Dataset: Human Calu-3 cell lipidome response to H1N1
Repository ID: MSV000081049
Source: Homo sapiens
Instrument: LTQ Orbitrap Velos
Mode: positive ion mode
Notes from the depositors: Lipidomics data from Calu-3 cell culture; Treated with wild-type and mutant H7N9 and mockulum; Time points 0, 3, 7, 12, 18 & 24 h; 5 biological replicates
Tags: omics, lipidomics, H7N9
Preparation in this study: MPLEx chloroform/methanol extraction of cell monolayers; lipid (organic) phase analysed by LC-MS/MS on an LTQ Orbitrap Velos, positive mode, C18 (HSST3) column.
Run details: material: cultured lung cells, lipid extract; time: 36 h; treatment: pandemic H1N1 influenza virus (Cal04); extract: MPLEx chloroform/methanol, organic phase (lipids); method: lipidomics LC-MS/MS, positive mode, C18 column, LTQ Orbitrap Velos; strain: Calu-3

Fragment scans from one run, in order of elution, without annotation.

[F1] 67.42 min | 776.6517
             m/z    интенсивность
        183.9928              100
        185.0489               11
        652.6742                4
        733.5890                6
        749.5870                4
        758.7339                7

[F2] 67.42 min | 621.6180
             m/z    интенсивность
        113.0821               11
        137.1019               11
        139.0800                5
        141.1417               30
        151.1711                5
        155.1902               60
        183.1608               39
        197.1875               37
        211.2638               56
        221.1920                5
        225.2473               33
        239.2518               50
        253.2111               38
        281.3445              100
        291.2754                7
        297.2026               68
        308.7463               15
        319.3960                6
        335.1884                8
        347.3582               85
        348.4322                9
        353.4338               26
        365.4042               87
        378.1037                5
        379.3386               11
        433.2601               34
        464.3771                4
        471.4449               11
        509.3639               21
        578.8750                6
        603.6119               15
        604.4185               16
        608.3691                5
        612.4748               15

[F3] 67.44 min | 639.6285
             m/z    интенсивность
        177.0788                3
        228.1544                3
        284.2385                3
        285.1914                4
        297.7368                2
        312.1857                5
        351.1065                6
        401.3930                2
        424.2757                3
        426.4386               11
        452.1877                2
        456.4498                6
        484.4895                8
        485.4207                3
        487.5920                3
        496.2851                7
        528.4758                8
        529.4989                6
        542.6068                8
        567.7610                6
        580.3712               21
        582.9633               17
        588.3171                6
        603.3845                8
        604.8599                8
        613.1969                5
        617.2277                3
        621.7767                6
        622.5659                9
        623.4636               13
        639.6299              100

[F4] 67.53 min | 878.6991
             m/z    интенсивность
        184.0215               55
        283.2546               13
        464.4806                5
        596.7548                5
        604.6848                8
        695.6753               10
        818.6344               25
        819.7062              100
        835.6898                6
        860.1649                7
        861.0551                7

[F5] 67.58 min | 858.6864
             m/z    интенсивность
        184.0799               75
        294.3052               12
        473.5228               19
        490.2531               12
        492.4170               12
        537.5247               10
        560.5045               11
        564.4992               18
        574.4191               18
        575.3682               36
        576.4960               19
        585.6089                8
        602.5788               38
        604.5286                8
        629.6163               17
        675.6749               27
        700.6635               11
        717.7723              100
        728.4875               10
        770.7177               14
        771.4882               15
        785.0430               12
        797.0387               18
        798.4442               26
        799.6539               54
        805.5554               23
        812.9922               16
        815.7308               43
        831.2742               14
        832.2930               13
        839.9927               63
        840.7358               63
        841.5269               66

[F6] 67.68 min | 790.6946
             m/z    интенсивность
        184.1577               29
        408.4720               19
        418.1942                7
        452.6893               11
        457.3554               10
        505.1332                7
        506.4380               29
        509.3730               13
        562.4941               12
        605.4948               17
        645.6387               43
        646.3528               19
        652.7889               20
        666.7560              100
        667.8488               17
        702.2612               10
        709.2465                9
        713.2770               12
        730.5439               32
        731.6411               17
        756.5543                9
        757.5760               12
        766.3241                8
        767.3176               31
        772.5095               44

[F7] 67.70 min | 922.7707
             m/z    интенсивность
        262.2930               17
        306.0032               20
        439.4292               38
        462.4913               22
        464.5229               22
        467.4561               91
        489.3833               40
        490.3425               28
        491.4169               48
        492.6953               31
        507.4723              100
        520.3704               16
        573.6387               19
        575.5630               77
        591.6019               84
        603.6511               17
        639.5206               16
        640.8951               16
        654.1744               29
        699.7676               16
        718.7877               15
        735.7949               50
        739.7716               16
        745.8739               45
        746.7439               61
        763.7048               18
        780.7456               35
        822.6564               15
        837.8447               69
        862.6605               36
        863.6390               65
        864.7432               37
        879.7869               15
        888.8008               15
        904.9139               94
        905.6351               51

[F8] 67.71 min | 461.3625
             m/z    интенсивность
        141.0557               15
        149.0774               12
        154.9822               14
        191.2382                7
        206.8767               14
        209.0191               55
        223.0158               13
        251.2761               13
        265.1183                9
        289.2312               44
        303.3009               18
        321.2577               20
        337.4078                8
        338.2990                8
        345.3948                6
        346.3727               12
        350.1328               11
        357.1272                8
        374.2947               15
        387.1777                9
        388.3110               10
        389.2388                7
        391.4608               18
        401.3968                7
        403.2497               22
        404.4094                7
        405.2620               18
        406.2836                9
        415.0497               13
        417.2449               22
        433.1647               13
        442.4051               24
        443.4085              100
        452.9064               17
        455.1462                8
        459.2531               14

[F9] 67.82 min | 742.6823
             m/z    интенсивность
        184.0618               23
        441.5084                8
        461.4762                7
        467.4283               10
        468.4883               33
        469.4101               19
        470.5104                7
        475.3775                5
        487.4890                7
        489.4356                5
        495.4453               14
        496.5375               18
        497.5476               14
        498.7171                5
        523.5549                7
        524.5446               15
        525.5856               17
        526.7190                5
        551.8263                6
        552.8895               12
        553.5948               22
        599.5853                5
        601.6559                7
        644.6641                6
        683.6555               38
        684.5685              100
        685.5688                7
        686.7400                7
        687.8042               18
        698.5895                6
        709.0139                9
        713.6730               10
        724.4858               36
        725.7252               79
        726.7389               11
        740.8007                5

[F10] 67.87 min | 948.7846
             m/z    интенсивность
        463.5522               21
        489.3949               10
        491.4757               38
        493.5078               81
        503.4777               17
        507.4340               73
        509.6149               18
        520.5337               12
        546.5775               10
        549.6687                9
        601.5798               46
        603.6086               26
        617.5604              100
        646.6427                9
        665.6261               10
        666.5043               12
        743.7817               19
        746.7446               11
        760.9667               10
        761.7379               30
        771.6997               32
        772.7324               43
        785.8110                8
        789.6207               35
        790.6626               26
        803.8323               26
        806.2308               17
        806.9252               14
        885.8770                9
        888.7690               19
        889.7839               17
        891.1238               12
        904.0345                9
        914.7446               22
        930.4883               52
        931.6857               29

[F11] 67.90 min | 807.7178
             m/z    интенсивность
        135.0815                6
        146.9816               42
        184.0728              100
        207.9657                9
        238.0992                5
        323.3250                5
        367.2252                6
        603.5239               10
        625.5145               17
        650.5330                6
        759.4496                6
        769.6433                6
        790.1634                6

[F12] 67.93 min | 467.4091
             m/z    интенсивность
        109.1429               18
        123.1015               10
        125.1156                7
        127.0904                6
        137.1497               17
        139.1353                5
        151.1737                5
        155.0723               68
        165.1592                9
        183.1270               22
        211.2017               19
        221.2254                9
        239.1779              100
        240.0942                5
        267.3261                7
        407.2539               17
        408.2350                7
        425.3553                4
        431.3978                5
        437.1160                4
        449.2312               24
        449.8779                4
        450.4978               10
        458.9948                6

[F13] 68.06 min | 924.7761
             m/z    интенсивность
        304.9501               20
        305.9204               31
        464.3568               67
        492.3374              100
        493.3521               18
        507.3579               11
        520.4167               88
        546.5758               22
        577.3628               20
        595.6876               12
        596.4719               20
        612.4077               16
        619.5387               40
        620.6680               15
        625.5332               23
        641.5909               31
        642.5745               36
        644.5835               15
        646.5046               16
        651.4427               14
        668.5989               17
        669.6223               21
        671.6003               15
        735.8690               13
        736.9238               12
        822.5803               11
        827.7860               45
        839.6886               15
        855.7482               16
        861.6660               14
        864.6686               69
        865.6281               90
        881.8258               11
        905.9807               36
        906.8990               46
        907.7906               12

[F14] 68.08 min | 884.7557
             m/z    интенсивность
        184.1710               13
        494.8008               25
        497.4218               18
        501.4026               21
        504.3499               13
        516.5868               13
        575.6359               12
        601.6138               53
        602.4047               12
        603.6151               56
        613.6581               18
        625.6341               16
        627.7087               21
        629.5796               21
        677.1002               17
        679.5465               13
        687.7802               16
        695.5658               15
        698.2899               17
        701.2610               16
        712.5236               28
        738.6814               16
        760.5535               13
        797.6669               18
        798.4912               11
        800.2350               13
        809.7594               14
        813.7354               20
        826.5651               29
        827.1688               30
        828.4927               14
        841.5400               45
        848.4417               27
        866.4708               89
        867.5317              100
        876.4893               32

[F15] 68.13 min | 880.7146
             m/z    интенсивность
        183.9515              100
        283.3095                5
        311.2745                5
        535.5255               11
        592.6072                6
        614.4779                5
        623.6546                6
        624.4844                5
        653.8958                6
        697.6594                9
        739.7598               25
        821.1774               17
        821.7910               64
        837.7230               44
        856.2947                7
        862.7947               12
        863.7543                6

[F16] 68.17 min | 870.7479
             m/z    интенсивность
        183.9951              100
        425.4776                5
        441.3281                7
        464.3990                9
        490.4781                4
        492.4777                5
        547.5087                5
        548.5468                6
        549.5812               13
        550.5789                9
        551.5166               33
        599.5300                4
        625.6526                5
        669.5293                6
        811.6735                9
        852.8105               14
        853.8317               40
        870.7367               63

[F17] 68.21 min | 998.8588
             m/z    интенсивность
        313.3188               24
        427.4054               18
        537.5678              100
        555.6443               36
        563.6677               16
        581.5571               11
        739.7295                5
        938.6846                6
        964.0599                8
        980.1605                7
        980.9756               10
        981.6969                8

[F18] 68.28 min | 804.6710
             m/z    интенсивность
        184.0824              100
        185.0872               30
        186.0403                6
        535.5685                5
        575.5518                6
        672.7853                5
        744.1443                4
        745.7495                5
        786.7683               16
        787.6155                7

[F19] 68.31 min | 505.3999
             m/z    интенсивность
        252.9920              100
        263.0226               65
        265.1820               23
        277.1880               24
        295.2094               26
        336.3708               38
        393.1900               45
        408.4224               21
        411.1680               45
        421.4491               66
        423.2106               60
        440.9944               42
        444.9947               79
        449.7796               45
        463.4261               38
        469.2683               54
        487.4880               94
        497.2916               62
        503.3432               51

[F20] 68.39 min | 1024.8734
             m/z    интенсивность
        313.1785               18
        329.0090                8
        339.3163               14
        388.1010               16
        389.2249                6
        390.0692               11
        427.4290               18
        448.1016                7
        563.5854              100
        577.4373                8
        578.5796               10
        580.9649                7
        581.6079               63
        696.5720                6
        744.5520                7
        765.7358               14
        770.3369                5
        773.6477                6
        796.6165                5
        838.6829                8
        864.6989                6
        880.9297                7
        922.7102                5
        937.5911                7
        964.4547               15
        965.6740               34
        966.7344               11
        979.4717                5
        982.8090                7
        988.8512                8
        990.0100               13
        995.2908                9
       1006.0758               38
       1006.9153               58
       1007.7664               28
       1014.8687                9

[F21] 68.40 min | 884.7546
             m/z    интенсивность
        321.2690               27
        323.1956               34
        340.1874               27
        492.4889               22
        504.6114               28
        530.4452               17
        564.6307               27
        586.3888               17
        589.5365               19
        594.8151               22
        595.6179               21
        601.6433               52
        602.6030               21
        603.5839               65
        604.5985               51
        618.6217               20
        622.7775               32
        629.7209               67
        630.6602               45
        631.6124               43
        632.7440               18
        649.4351               19
        732.9664               20
        733.5826               24
        768.9607               17
        795.7946               17
        825.8112               40
        826.5005               19
        827.4835               31
        828.2281               31
        843.5850               22
        850.1530               35
        850.9799               33
        854.8519               44
        867.8103               28
        868.7621              100

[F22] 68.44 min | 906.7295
             m/z    интенсивность
        183.9982               83
        272.9550                6
        283.2447                7
        402.1796                8
        429.2207                6
        455.2613                7
        493.5050                9
        494.2919                5
        509.5169                7
        583.2947                5
        592.5500               13
        605.5062                6
        625.5255               23
        639.1254                6
        651.5822                8
        652.7968               10
        655.3547               11
        673.3445                6
        696.4529                7
        723.7096               42
        724.5344               12
        734.4989                9
        744.0540                6
        765.7914                6
        824.7172                9
        847.2316               51
        847.8325              100
        848.6207               26
        861.4192               10
        863.7682               11
        867.5651               10
        869.5704               11
        877.9618                9
        888.3677               53
        889.7208               18
        898.2183                8

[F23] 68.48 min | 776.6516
             m/z    интенсивность
        183.9944              100
        265.2641               22
        393.4739               10
        434.1441                9
        445.1697                7
        468.5087                9
        474.3608               13
        492.6816               13
        494.2774               38
        519.6089               39
        520.6054               40
        550.5635               13
        591.7426               23
        631.4501               10
        635.5638               16
        652.7146               40
        674.6161               14
        678.2173               17
        713.3778                7
        715.1591               15
        716.5841               24
        740.4873               14
        758.9529               59
        762.7050               17
        769.1769               15

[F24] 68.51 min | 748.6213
             m/z    интенсивность
        184.0075              100
        184.9836                9
        492.4583                5
        730.7638                8

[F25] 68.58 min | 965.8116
             m/z    интенсивность
        298.9592               13
        465.4101               11
        561.5012                9
        625.6833               12
        627.8875               13
        635.4496               10
        636.6758                9
        637.7898                9
        664.4360               10
        667.3267               27
        668.2900               10
        672.9274               15
        681.3101               18
        683.1952               16
        708.6815                9
        778.8447               12
        833.7581               10
        870.7035               13
        878.1644               18
        878.8230                9
        881.0067               17
        895.2264               13
        905.0289               23
        905.7035              100
        906.5859               47
        908.6140               23
        922.5369               15
        923.7937                9
        927.7699               31
        929.6653               76
        930.7588               12
        937.3372               20
        938.5831               12
        947.0054               59
        947.8407               88
        948.7887               31

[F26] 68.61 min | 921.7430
             m/z    интенсивность
        311.2406                5
        312.2722                5
        339.3134                4
        573.4464                4
        574.6487                8
        575.5337               61
        576.5179              100
        596.4917                5
        599.6044               18
        600.6199               18
        601.6875               14
        602.6814               31
        621.5822                9
        622.4817               19
        623.6881                4
        624.5966                9
        626.5804                7
        649.5715               10
        650.6274               17
        862.5634                6
        886.7891                5
        904.7236               79

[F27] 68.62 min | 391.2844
             m/z    интенсивность
        149.0099               75
        159.1254               14
        187.2073               13
        261.1360               59
        261.8238               19
        265.0580               45
        269.1334               43
        271.2580               14
        272.2217               26
        278.1841               14
        279.2615               46
        285.3131               19
        290.9841               14
        301.2047               15
        305.3592               17
        330.1859               16
        331.1224               29
        349.2805               20
        355.2570               35
        373.3245              100
        374.2977               33
        375.1957               10

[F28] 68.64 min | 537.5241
             m/z    интенсивность
        137.0171               24
        138.1704               29
        170.0335               23
        193.1673               32
        197.0045               48
        211.1914               27
        212.1879               16
        221.1719               33
        225.1659               78
        239.2487              100
        240.2361               28
        327.3045               19
        334.3120               16
        355.2368               49
        481.1843               54
        495.5984               43
        519.1595               15
        520.0923               20
        521.3141               17

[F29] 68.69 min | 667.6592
             m/z    интенсивность
        163.1659               10
        173.1312                9
        175.1517                9
        203.2077               10
        215.0825               12
        219.1225               10
        231.2381                9
        245.2898               10
        257.2031               10
        283.2690               15
        285.2708               13
        311.2660               75
        312.3370               22
        313.3298               13
        339.2924               12
        383.3823               11
        407.4127               17
        421.5110               18
        435.3680                9
        447.4738               14
        448.8008               10
        461.4577               11
        489.5067                9
        515.5263               16
        517.5052               22
        529.5366                9
        543.6012                9
        557.6686               20
        571.4531               17
        585.6172               27
        597.6021               10
        609.7847               15
        611.6994               12
        625.6390               15
        649.6671              100
        650.6857               35

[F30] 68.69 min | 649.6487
             m/z    интенсивность
        127.1278               12
        141.0719               13
        151.1518                4
        155.1096               28
        169.1288               25
        179.1612                6
        183.1347               39
        197.2448               29
        211.2045               30
        225.2011               27
        239.2349               44
        253.3172               38
        257.2654                9
        263.2663                4
        267.2441               26
        297.2242               58
        337.3417               51
        375.4256              100
        392.8196               10
        393.4459               91
        589.6463                5
        591.4792                6
        593.5287                7
        631.0081                7
        631.6186               17
        632.4316                7

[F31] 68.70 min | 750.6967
             m/z    интенсивность
        124.9995                5
        184.0728              100
        185.0764               25
        186.0773               11
        400.9966                4

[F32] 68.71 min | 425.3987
             m/z    интенсивность
         95.1298               11
        111.0539                7
        113.1084               23
        141.1050               23
        147.0538                9
        151.1710                6
        155.1962               34
        165.1707               15
        169.1879               24
        172.9604                6
        183.2190               30
        211.0837                8
        212.2635                8
        219.2436                6
        225.2323               67
        239.2811                7
        251.2296                8
        263.2228               58
        281.3208               91
        295.0963                6
        313.3189                7
        327.3323               12
        341.3403               10
        343.1608               11
        351.4032               28
        365.2163               23
        367.2834               16
        369.3929               25
        379.4387                8
        381.3737               14
        383.4492                8
        397.2096                7
        407.4104              100
        408.3221               19
        410.3577                8
        416.8711                9

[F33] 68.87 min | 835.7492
             m/z    интенсивность
        357.2099               17
        464.5074               54
        485.4230               41
        523.5989               16
        555.4382               20
        566.6376               44
        580.4628               26
        637.5952               65
        735.7729               12
        737.9843               49
        748.5327               12
        766.9038              100
        775.2329               27
        776.8503               75
        777.8097               13
        779.8691               27
        791.8126               49
        792.8134               36
        799.1776               49
        803.9410               37
        817.8557               83
        825.2402               58

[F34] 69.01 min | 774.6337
             m/z    интенсивность
        184.0030              100
        489.4737                5
        490.5052                4
        517.4120               25
        518.4960               49
        524.5056                6
        545.5522               16
        546.4659               38
        552.6742                6
        574.6135               23
        601.9525                6
        602.7438               11
        757.0782                5

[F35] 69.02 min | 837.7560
             m/z    интенсивность
        184.0362                7
        464.2303                6
        506.3333                5
        517.5524                6
        530.5929                4
        536.3902                4
        555.3945               11
        557.4476                7
        581.5435               11
        582.6753               17
        583.6724                6
        623.4894                4
        625.5769                5
        626.7986                4
        654.8580               10
        655.9285                5
        692.9980                4
        735.8984                6
        751.5083                9
        778.7144              100
        779.7021               39
        794.3993                6
        819.9274                9

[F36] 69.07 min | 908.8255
             m/z    интенсивность
        184.0169                7
        283.1903               24
        311.2586               53
        561.3654                4
        563.5852              100
        575.6604                5
        577.8151               10
        587.6101                4
        623.7521                8
        625.7155                8
        635.6930               16
        649.5785                4
        653.5659                6
        725.7062               12
        764.8169                4
        773.6802                5
        809.8119                4
        849.7654               45
        850.7866               17
        865.6748                8
        866.9922                4
        873.6830                5
        888.1249                5
        890.0283               10
        891.1349               23
        891.8727               12

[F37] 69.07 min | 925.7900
             m/z    интенсивность
        306.1030               27
        405.4202               22
        464.4878               29
        491.5566               24
        492.3581               47
        493.3336               28
        494.5103               24
        520.6091               89
        521.5292               93
        547.5629               26
        549.4336               33
        575.6354               28
        577.3940               22
        587.7360               47
        597.5636               59
        603.7535               26
        621.5970               68
        641.5299               82
        643.6664               66
        645.5529               26
        652.5967               22
        653.7477               36
        669.6036               71
        671.6570               46
        738.7072               26
        825.8208               42
        829.4657               32
        836.7695               38
        840.8112               34
        864.7162               38
        865.7356               53
        866.9662               27
        890.0425               30
        907.2061               77
        908.0811               64
        909.0421              100

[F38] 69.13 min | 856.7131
             m/z    интенсивность
        183.9897              100
        574.4156                7
        796.6881                6
        838.7291                8

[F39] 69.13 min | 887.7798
             m/z    интенсивность
        150.9233                5
        184.0728              100
        324.9822                5
        415.2105                5
        416.7944                4
        560.7734                5
        620.4192                5
        694.5673                4
        717.8205                5
        765.2131                6

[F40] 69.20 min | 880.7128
             m/z    интенсивность
        184.0387              100
        185.0425               11
        403.4613                6
        465.7733               10
        549.7537                7
        567.6373                7
        570.6293                8
        571.6170               16
        575.5974                9
        577.5886               18
        595.6012               26
        596.4977               23
        597.4983               32
        598.4960                9
        599.6051               34
        600.4742               12
        604.6758               11
        624.5737               23
        625.6047               35
        626.5722               12
        673.9000                9
        684.6276                8
        697.9061                7
        710.6134               12
        738.6758                9
        742.6499               10
        778.7863                9
        806.5717               10
        820.8146               15
        821.7823               94
        822.7837               17
        834.8777                6
        838.0219               24
        844.8282               13
        861.8136               10
        862.8452               36
